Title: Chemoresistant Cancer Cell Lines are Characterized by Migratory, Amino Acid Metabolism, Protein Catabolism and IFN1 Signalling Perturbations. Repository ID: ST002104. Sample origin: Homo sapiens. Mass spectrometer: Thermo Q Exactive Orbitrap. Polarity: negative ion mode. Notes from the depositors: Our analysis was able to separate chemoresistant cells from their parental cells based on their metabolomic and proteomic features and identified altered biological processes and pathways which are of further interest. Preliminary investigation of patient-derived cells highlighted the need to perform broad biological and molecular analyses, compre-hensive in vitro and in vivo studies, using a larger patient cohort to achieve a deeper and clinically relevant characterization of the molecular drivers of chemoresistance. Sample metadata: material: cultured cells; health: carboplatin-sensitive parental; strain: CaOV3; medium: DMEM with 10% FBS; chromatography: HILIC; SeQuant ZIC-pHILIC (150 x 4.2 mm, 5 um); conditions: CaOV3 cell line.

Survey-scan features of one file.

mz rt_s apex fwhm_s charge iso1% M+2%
96.9353 7 5.1e6 14 - - -
98.9335 16 2.6e6 33 - - -
89.0242 16 1.9e6 10 - - -
96.9353 21 5.0e6 6 - - -
96.9353 33 5.2e6 29 - - -
89.0242 34 1.7e6 9 - - -
89.0242 45 1.7e6 27 - - -
100.9853 56 6.8e5 154 - - -
96.9353 57 5.1e6 12 - - -
98.9335 72 2.6e6 30 - - -
96.9353 85 5.1e6 11 - - -
96.9353 93 5.0e6 4 - - -
89.0242 96 1.7e6 34 - - -
96.9353 101 5.0e6 10 - - -
89.0242 108 1.5e6 12 - - -
96.9353 113 5.1e6 9 - - -
96.9695 114 1.1e6 132 - - -
96.9353 123 4.8e6 4 - - -
96.9353 129 5.0e6 13 - - -
89.0242 130 1.8e6 12 - - -
96.9353 140 4.9e6 7 - - -
89.0242 141 1.8e6 9 - - -
96.9353 157 4.9e6 4 - - -
89.0242 158 1.7e6 14 1 5 -
96.9353 165 5.0e6 11 - - -
98.9335 172 2.7e6 104 - - -
514.3251 175 2.7e6 7 1 26 -
492.5933 179 2.4e6 13 - - -
565.5579 179 1.8e6 59 - - -
332.1734 179 9.6e5 9 2 27 -
654.4909 179 9.0e5 10 - - -
567.5562 179 7.9e5 25 - - -
585.2027 179 6.8e5 14 1 41 -
650.4947 179 6.1e5 12 - - -
559.5641 179 6.0e5 69 - - -
865.5008 180 4.2e6 8 1 63 -
841.5006 180 2.4e6 8 1 46 -
561.5618 180 1.7e6 59 - - -
791.4816 180 1.3e6 8 1 41 -
287.6441 180 1.3e6 10 - - -
